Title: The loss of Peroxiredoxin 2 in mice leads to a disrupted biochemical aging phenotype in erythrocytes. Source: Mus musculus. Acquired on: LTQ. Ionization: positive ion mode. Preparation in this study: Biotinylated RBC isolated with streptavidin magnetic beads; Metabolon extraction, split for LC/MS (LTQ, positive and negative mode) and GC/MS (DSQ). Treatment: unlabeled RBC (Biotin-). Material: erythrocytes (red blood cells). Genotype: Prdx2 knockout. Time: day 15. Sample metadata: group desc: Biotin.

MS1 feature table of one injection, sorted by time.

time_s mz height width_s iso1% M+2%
298 879.2 3.3e4 3 - -
298 860.4 2.7e4 5 - -
298 715.4 2.6e4 2 - -
298 998.5 2.2e4 2 - -
298 393.3 1.1e4 4 - -
298 113.2 1.0e4 11 - -
298 518.2 9.5e3 4 - -
298 888.1 6.2e4 3 - -
298 821.4 4.2e4 5 - -
298 861.0 3.1e4 3 - -
298 828.6 2.9e4 2 - -
298 894.7 2.8e4 2 - -
298 259.2 1.3e4 8 - -
298 459.3 1.2e4 4 - -
298 759.8 1.0e4 5 - -
299 836.8 4.0e4 6 - -
299 968.7 4.0e4 6 - -
299 990.5 2.7e4 2 - -
299 319.2 1.1e4 4 - -
299 689.4 9.9e3 4 - -
299 250.1 5.1e4 2 - -
299 978.3 3.6e4 8 - -
299 811.1 2.7e4 6 - -
299 981.4 2.3e4 2 - -
299 314.1 2.0e4 2 - -
299 699.6 6.0e4 3 - -
299 576.2 2.5e4 2 43 -
299 134.1 1.3e4 12 - -
299 439.4 9.1e3 4 - -
300 857.3 4.1e4 3 - -
300 203.1 4.1e4 17 - -
300 333.3 3.4e4 4 - -
300 979.0 2.7e4 4 - -
300 500.3 2.6e4 3 - -
300 233.4 2.5e4 4 - -
300 989.8 2.4e4 2 - -
300 334.2 2.1e4 5 - -
300 961.7 2.0e4 2 - -
300 913.9 1.9e4 5 - -
300 362.3 1.4e4 7 - -
300 115.1 1.4e4 18 - -
300 476.3 1.1e4 3 - -
300 505.5 9.7e3 6 - -
300 606.3 5.6e4 6 45 -
300 311.1 5.4e4 2 - -
300 774.9 2.9e4 3 - -
300 327.3 2.8e4 2 - -
300 710.8 2.4e4 4 - -
300 706.5 2.3e4 3 - -
300 408.4 2.3e4 2 - -
300 852.0 2.0e4 3 - -
300 242.2 1.8e4 12 - -
300 890.7 1.7e4 3 - -
300 904.5 1.3e4 2 - -
300 386.2 1.2e4 6 - -
301 970.6 7.1e4 3 - -
301 922.0 4.0e4 3 - -
301 986.6 3.3e4 3 - -
301 897.4 3.3e4 3 - -
301 848.8 2.9e4 7 - -
301 164.1 2.8e4 23 - -
301 875.2 2.6e4 5 - -
301 773.4 2.3e4 6 - -
301 296.2 2.1e4 7 - -
301 512.2 2.1e4 2 - -
301 317.5 2.0e4 6 - -
301 729.6 1.8e4 5 - -
301 179.2 1.8e4 11 - -
301 758.5 1.6e4 3 - -
301 792.5 1.6e4 4 - -
301 341.3 1.5e4 5 - -
301 513.2 1.5e4 3 - -
301 141.1 1.2e4 12 - -
301 645.5 1.1e4 3 - -
301 444.3 9.3e3 2 - -
301 720.4 5.0e4 1 - -
301 166.1 4.4e4 21 - -
301 244.1 4.3e4 6 - -
301 969.1 3.6e4 4 - -
301 898.1 2.9e4 4 - -
301 437.2 2.8e4 3 - -
301 843.8 2.7e4 3 - -
301 998.1 2.3e4 2 - -
301 867.1 2.1e4 4 - -
301 517.3 2.0e4 4 55 -
301 949.0 1.4e4 3 - -
301 193.2 1.4e4 22 - -
301 672.4 1.2e4 4 - -
301 128.2 1.0e4 8 - -
301 675.6 9.0e3 6 - -
302 943.2 5.8e4 9 - -
302 770.6 5.6e4 3 - -
302 901.7 2.6e4 1 - -
302 808.1 2.6e4 3 - -
302 116.2 1.7e4 17 - -
302 962.9 5.8e4 3 - -
302 185.1 5.4e4 19 - -
302 998.9 3.8e4 3 - -
302 830.9 3.1e4 2 - -
302 755.5 2.1e4 9 - -
302 416.3 1.6e4 6 - -
302 708.4 1.2e4 6 - -
302 405.7 1.1e4 3 - -
302 609.9 9.4e3 4 - -
303 202.0 6.7e4 9 - -
303 812.3 5.9e4 7 - -
303 247.4 4.5e4 3 - -
303 989.1 4.2e4 3 - -
303 836.1 3.6e4 10 - -
303 715.1 3.1e4 3 - -
303 987.4 2.5e4 3 - -
303 398.2 1.3e4 5 - -
303 628.2 1.1e4 4 - -
303 605.5 5.3e4 3 - -
303 326.4 3.5e4 3 - -
303 601.3 3.2e4 4 - -
303 207.1 2.9e4 16 - -
303 966.6 2.6e4 4 - -
303 371.3 1.6e4 9 - -
303 390.4 1.5e4 8 - -
303 144.2 1.2e4 7 - -
303 732.7 1.1e4 3 - -
303 600.3 4.5e4 3 - -
303 300.1 4.5e4 3 - -
303 556.3 4.3e4 3 31 -
303 909.2 3.4e4 6 - -
303 874.8 3.3e4 2 - -
303 644.3 3.2e4 5 58 -
303 688.3 3.2e4 4 - -
303 649.4 2.9e4 3 - -
303 281.2 2.8e4 3 - -
303 719.9 2.7e4 3 - -
303 831.4 2.7e4 4 - -
303 858.5 2.6e4 4 - -
303 802.6 2.5e4 4 - -
303 690.4 1.9e4 3 - -
303 784.4 1.7e4 3 - -
303 693.6 1.1e4 3 - -
304 968.9 6.1e4 3 - -
304 394.5 6.0e4 8 - -
304 910.3 5.3e4 5 50 -
304 263.2 5.0e4 2 - -
304 561.4 3.8e4 2 - -
304 214.1 3.8e4 5 - -
304 384.2 2.9e4 2 - -
304 686.2 2.8e4 3 - -
304 219.1 2.6e4 10 - -
304 285.2 2.5e4 5 - -
304 947.9 2.1e4 5 - -
304 283.3 2.0e4 4 - -
304 782.0 1.9e4 3 - -
304 146.2 1.2e4 22 - -
304 468.3 9.2e3 5 - -
304 258.1 3.5e4 3 - -
304 273.2 3.4e4 3 - -
304 286.1 3.3e4 7 - -
304 772.9 2.9e4 2 - -
304 434.6 2.8e4 3 - -
304 823.6 2.5e4 4 - -
304 796.5 2.4e4 5 - -
304 686.5 1.6e4 5 - -
304 349.2 1.5e4 15 - -
304 162.1 1.3e4 10 - -
304 804.2 1.2e4 7 - -
305 291.2 6.9e4 2 - -
305 237.2 5.7e4 3 - -
305 302.2 4.4e4 2 - -
305 255.2 4.2e4 6 - -
305 813.1 3.7e4 11 - -
305 995.5 2.1e4 2 - -
305 953.6 1.9e4 4 - -
305 926.0 1.8e4 3 - -
305 944.3 1.7e4 9 - -
305 656.7 1.3e4 2 - -
305 118.2 1.1e4 19 - -
305 454.1 4.6e4 2 - -
305 908.2 3.7e4 6 - -
305 294.2 3.7e4 2 - -
305 961.6 2.5e4 6 - -
305 259.1 2.4e4 5 - -
305 287.1 2.4e4 5 - -
305 448.2 1.5e4 2 - -
305 424.3 1.4e4 4 - -
305 880.3 1.2e4 3 - -
305 446.2 4.9e4 3 37 -
305 861.1 4.5e4 3 - -
305 974.7 4.4e4 3 - -
305 872.5 3.9e4 2 - -
305 868.7 3.5e4 4 - -
305 942.9 3.3e4 4 91 -
305 862.8 3.2e4 4 - -
305 830.0 3.1e4 2 - -
305 460.2 2.8e4 3 - -
305 415.3 2.5e4 5 - -
305 238.2 1.7e4 4 - -
305 373.3 1.6e4 12 - -
305 608.4 1.5e4 5 - -
305 404.4 1.4e4 6 - -
305 380.3 1.3e4 8 - -
305 753.7 1.3e4 3 - -
305 499.2 1.3e4 8 - -
305 626.1 1.1e4 4 - -
306 435.3 6.6e4 4 - -
306 845.2 6.4e4 2 82 -
306 835.1 5.1e4 4 - -
306 960.1 5.1e4 4 - -
306 859.3 4.7e4 3 - -
306 783.8 4.3e4 2 - -
306 968.5 4.0e4 3 - -
306 837.6 3.6e4 6 - -
306 558.3 3.2e4 3 - -
306 563.4 3.2e4 3 - -
306 876.1 2.5e4 4 - -
306 453.3 2.4e4 3 - -
306 455.0 2.4e4 3 - -
306 720.2 2.3e4 4 - -
306 194.2 2.1e4 7 - -
306 982.1 2.0e4 3 - -
306 570.4 1.7e4 4 - -
306 826.5 1.7e4 3 - -
306 790.4 1.7e4 2 - -
306 502.0 1.5e4 6 - -
306 192.1 1.4e4 8 - -
306 398.4 1.3e4 3 - -
306 127.2 1.2e4 21 - -
306 122.3 1.1e4 2 - -
306 165.0 5.1e4 13 - -
306 614.3 3.2e4 2 - -
306 830.9 2.7e4 3 - -
306 792.4 2.2e4 3 - -
306 929.4 2.1e4 3 - -
306 575.5 1.8e4 3 - -
306 514.2 1.7e4 3 - -
306 659.4 1.2e4 4 - -
306 622.6 1.1e4 4 - -
306 544.2 1.1e4 3 - -
306 802.2 1.1e4 5 - -
307 391.1 6.6e4 19 - -
307 400.3 5.2e4 2 - -
307 858.9 4.6e4 6 - -
307 416.1 4.1e4 2 - -
307 331.1 3.2e4 6 - -
307 920.3 3.2e4 2 - -
307 836.5 3.1e4 6 - -
307 997.4 2.8e4 3 - -
307 890.2 2.4e4 2 - -
307 157.1 2.3e4 19 - -
307 805.2 2.0e4 2 - -
307 423.1 1.9e4 4 - -
307 756.8 1.8e4 4 - -
307 980.0 1.8e4 4 - -
307 191.2 1.6e4 16 - -
307 456.2 1.5e4 3 - -
307 330.1 5.1e4 5 - -
307 442.3 4.4e4 5 - -
307 860.2 4.1e4 6 - -
307 422.2 3.4e4 4 - -
307 310.1 3.3e4 2 - -
307 312.2 2.9e4 3 - -
307 782.5 1.9e4 3 - -
307 423.3 1.6e4 4 - -
307 919.4 1.5e4 4 - -
307 914.5 1.2e4 3 - -
307 562.5 1.1e4 3 - -
307 593.6 9.9e3 4 - -
307 809.4 9.8e3 3 - -
308 197.1 6.8e4 12 - -
308 969.2 4.5e4 6 - -
308 813.5 3.8e4 3 - -
308 353.4 2.8e4 6 - -
308 309.5 2.0e4 4 - -
308 470.3 1.9e4 4 - -
308 380.0 1.7e4 4 - -
308 630.4 1.4e4 2 - -
308 436.1 5.9e4 6 - -
308 411.4 5.0e4 11 - -
308 430.4 4.8e4 2 - -
308 825.1 3.7e4 6 - -
308 298.3 3.7e4 3 - -
308 864.9 3.1e4 6 81 -
308 807.4 2.7e4 3 - -
308 212.1 2.6e4 8 - -
308 615.3 2.5e4 2 - -
308 619.4 2.3e4 6 54 -
308 658.3 2.3e4 6 - -
308 664.6 2.0e4 4 - -
308 716.6 1.8e4 5 - -
308 821.4 1.5e4 3 - -
308 655.2 1.3e4 5 - -
308 685.2 7.0e4 3 - -
308 510.2 6.1e4 1 - -
308 685.8 5.8e4 2 - -
308 258.1 5.4e4 3 - -
308 818.6 5.1e4 3 - -
308 316.1 4.9e4 2 - -
308 401.3 4.3e4 10 - -
308 272.1 4.1e4 4 - -
308 505.7 3.7e4 2 - -
308 271.2 3.7e4 3 - -
308 303.3 3.7e4 3 - -
308 411.0 3.6e4 6 - -
308 687.2 3.0e4 2 - -
308 221.2 2.9e4 3 - -
308 339.1 2.8e4 4 - -
308 464.2 2.6e4 4 - -
308 679.3 2.5e4 2 - -
308 309.2 2.5e4 10 - -
308 610.4 2.5e4 1 - -
308 314.2 2.4e4 5 - -
308 374.2 2.2e4 2 - -
308 406.2 1.8e4 5 - -
308 533.3 1.8e4 12 - -
308 660.3 1.4e4 4 - -
308 635.4 1.0e4 3 - -
309 200.2 6.0e4 16 - -
309 859.6 4.9e4 5 - -
309 477.9 3.3e4 7 - -
309 943.1 3.3e4 4 - -
309 864.1 3.2e4 3 - -
309 778.3 3.1e4 3 - -
309 910.8 2.4e4 4 - -
309 238.2 2.4e4 3 - -
309 756.4 2.2e4 6 - -
309 450.6 2.1e4 3 - -
309 817.5 1.9e4 5 - -
309 459.4 1.9e4 5 - -
309 729.1 1.3e4 5 - -
309 444.4 1.2e4 3 - -
309 260.2 6.3e4 3 - -
309 409.3 4.3e4 3 - -
309 405.0 3.7e4 2 - -
309 321.2 3.6e4 4 - -
309 964.7 3.5e4 7 - -
309 274.1 2.5e4 5 - -
309 823.5 2.2e4 2 - -
309 428.2 2.1e4 4 - -
309 449.6 2.0e4 7 - -
309 456.0 1.7e4 3 - -
309 540.1 1.7e4 6 - -
309 485.3 1.6e4 6 - -
310 815.5 6.4e4 2 - -
310 885.8 5.2e4 2 - -
310 694.9 4.9e4 2 - -
310 320.2 4.7e4 2 - -
310 319.2 4.4e4 2 - -
310 243.3 4.1e4 3 - -
310 292.2 4.0e4 3 - -
310 275.2 2.7e4 2 - -
310 676.9 2.1e4 2 - -
310 684.4 2.1e4 2 - -
310 505.2 2.1e4 2 - -
310 481.2 1.7e4 2 - -
310 446.3 1.7e4 1 - -
310 829.8 1.5e4 2 - -
310 974.6 1.4e4 4 - -
310 518.8 1.2e4 3 - -
310 578.2 1.0e4 4 - -
310 134.1 1.0e4 3 - -
310 244.1 6.0e4 2 - -
310 616.2 5.6e4 3 41 -
310 276.1 5.4e4 3 - -
310 399.3 4.2e4 5 - -
310 956.3 4.1e4 2 - -
310 410.3 3.8e4 6 - -
310 700.3 3.5e4 7 - -
310 478.9 3.1e4 4 - -
310 740.2 3.1e4 2 - -
310 814.5 2.9e4 2 - -
310 403.3 2.7e4 3 - -
310 621.6 2.4e4 2 - -
310 628.0 2.3e4 1 - -
310 381.4 2.1e4 3 - -
310 620.1 1.7e4 4 - -
310 643.1 1.6e4 4 - -
310 233.1 1.5e4 4 - -
310 270.1 4.0e4 2 - -
310 351.3 3.5e4 2 - -
310 350.2 2.7e4 4 - -
310 717.5 1.7e4 6 - -
310 509.2 1.4e4 3 - -
311 175.1 6.8e4 2 - -
311 477.3 5.8e4 2 - -
311 903.8 3.8e4 1 - -
311 317.1 3.8e4 4 - -
311 698.5 2.1e4 5 - -
311 520.2 1.8e4 3 - -
311 563.2 1.6e4 3 - -
311 448.2 1.5e4 7 - -
311 471.2 9.6e3 2 - -
311 375.2 6.9e4 3 - -
311 368.3 6.7e4 7 - -
311 673.3 1.5e4 2 - -
312 852.9 5.4e4 4 - -
312 340.0 4.5e4 3 - -
312 977.0 4.1e4 7 - -
312 236.2 2.5e4 4 - -
312 473.3 2.4e4 4 - -
312 540.0 1.6e4 1 - -
312 763.4 5.7e4 2 - -
312 984.4 5.6e4 3 - -
